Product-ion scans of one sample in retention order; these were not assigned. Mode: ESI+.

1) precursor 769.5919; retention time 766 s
strong (>30%): 143.0881 184.0687 286.8159 313.2779 490.3843 614.5049 627.5374 725.5131 767.5757 769.5911

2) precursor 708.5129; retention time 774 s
strong (>30%): 495.2680 551.3304 607.3906 608.3942 663.4583
medium (5-30%): 496.2732 552.3343 664.4583 665.4602 705.5159

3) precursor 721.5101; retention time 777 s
strong (>30%): 685.4368
medium (5-30%): 184.0753 495.2673 551.3260 607.3918 663.4512 664.4533 666.4911 685.5505 686.4525

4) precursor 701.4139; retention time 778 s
strong (>30%): 184.0736 701.4153
medium (5-30%): 94.9002 158.9622 181.0571 184.0303 309.1344 310.1519 475.3991 592.3970

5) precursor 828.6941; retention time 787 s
strong (>30%): 124.0857 165.1142 166.0981 184.0733 264.2696 630.6198 648.6332
medium (5-30%): 168.1114 631.6196 632.6362

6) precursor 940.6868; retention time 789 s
strong (>30%): 146.9757 148.0864 216.9474 277.2351 278.1905 311.2474 325.0946 591.5241 938.6577 940.6911

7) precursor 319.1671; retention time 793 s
strong (>30%): 213.1145 319.1670
medium (5-30%): 112.0661 184.8901 212.1117 214.1146 236.1062 237.1134 261.1101 278.1394

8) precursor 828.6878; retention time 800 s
strong (>30%): 184.0736
medium (5-30%): 185.0767 264.2690 630.6196 648.6220 649.6307
weak (<5%): 86.1176 229.1541 265.2773 645.5819

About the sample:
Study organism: Homo sapiens
MS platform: maXis
Preparation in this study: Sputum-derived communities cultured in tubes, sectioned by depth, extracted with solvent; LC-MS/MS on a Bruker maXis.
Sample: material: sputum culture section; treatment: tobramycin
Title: 3D WinCF Tubes
Accession: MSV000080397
